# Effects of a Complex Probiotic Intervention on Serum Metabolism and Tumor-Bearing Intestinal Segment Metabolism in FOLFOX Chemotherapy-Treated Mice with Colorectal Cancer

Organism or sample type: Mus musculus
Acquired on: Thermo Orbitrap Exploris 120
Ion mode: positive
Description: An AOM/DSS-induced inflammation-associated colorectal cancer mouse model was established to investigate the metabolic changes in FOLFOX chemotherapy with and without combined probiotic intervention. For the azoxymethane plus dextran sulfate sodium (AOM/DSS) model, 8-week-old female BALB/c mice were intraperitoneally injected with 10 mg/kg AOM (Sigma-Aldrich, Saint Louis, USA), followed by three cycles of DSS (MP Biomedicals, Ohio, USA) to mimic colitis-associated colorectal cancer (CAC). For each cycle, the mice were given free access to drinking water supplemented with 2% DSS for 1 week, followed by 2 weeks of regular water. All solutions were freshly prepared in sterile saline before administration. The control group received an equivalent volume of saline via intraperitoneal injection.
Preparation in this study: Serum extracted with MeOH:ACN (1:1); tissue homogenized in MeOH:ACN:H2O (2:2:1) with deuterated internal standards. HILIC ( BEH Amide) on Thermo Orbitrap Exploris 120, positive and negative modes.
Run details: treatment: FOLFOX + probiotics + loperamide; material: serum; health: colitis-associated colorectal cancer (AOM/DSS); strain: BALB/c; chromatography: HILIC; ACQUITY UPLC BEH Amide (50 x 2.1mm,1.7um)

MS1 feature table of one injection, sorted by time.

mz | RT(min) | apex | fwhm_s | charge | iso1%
359.181 | 2.55 | 1.6e5 | 3 | - | -
594.341 | 2.55 | 1.5e5 | 3 | - | -
216.123 | 2.55 | 1.4e5 | 6 | - | -
207.076 | 2.55 | 1.4e5 | 4 | - | -
360.184 | 2.55 | 1.3e5 | 3 | - | -
337.142 | 2.55 | 1.3e5 | 5 | - | -
293.211 | 2.55 | 1.3e5 | 4 | - | -
359.124 | 2.55 | 1.2e5 | 5 | - | -
148.039 | 2.55 | 1.1e5 | 8 | - | -
229.155 | 2.55 | 1.1e5 | 3 | - | -
211.108 | 2.55 | 1.0e5 | 4 | - | -
183.113 | 2.55 | 1.0e5 | 10 | - | -
206.069 | 2.55 | 9.2e4 | 7 | - | -
156.077 | 2.55 | 9.0e4 | 9 | - | -
115.087 | 2.55 | 9.0e4 | 29 | - | -
106.086 | 2.55 | 8.6e4 | 8 | - | -
315.109 | 2.55 | 8.5e4 | 3 | - | -
103.087 | 2.55 | 8.3e4 | 25 | - | -
124.051 | 2.55 | 8.2e4 | 10 | - | -
141.077 | 2.55 | 8.0e4 | 8 | - | -
198.113 | 2.55 | 7.7e4 | 3 | - | -
176.128 | 2.55 | 7.7e4 | 6 | - | -
159.113 | 2.55 | 7.3e4 | 14 | - | -
256.129 | 2.55 | 6.9e4 | 7 | - | -
581.308 | 2.56 | 3.5e6 | 3 | 1 | 32
217.097 | 2.56 | 2.3e6 | 3 | 1 | 13
599.318 | 2.56 | 2.2e6 | 3 | - | -
74.071 | 2.56 | 1.1e6 | 3 | - | -
127.098 | 2.56 | 7.4e5 | 14 | 1 | 6
238.165 | 2.56 | 7.3e5 | 3 | - | -
89.071 | 2.56 | 3.2e5 | 11 | - | -
282.145 | 2.56 | 2.9e5 | 3 | - | -
129.102 | 2.56 | 2.4e5 | 9 | - | -
246.134 | 2.56 | 2.3e5 | 11 | - | -
144.081 | 2.56 | 2.0e5 | 3 | - | -
254.150 | 2.56 | 1.9e5 | 3 | - | -
661.274 | 2.56 | 1.7e5 | 3 | - | -
171.113 | 2.56 | 1.5e5 | 16 | - | -
474.290 | 2.56 | 1.4e5 | 3 | - | -
105.066 | 2.56 | 1.1e5 | 19 | - | -
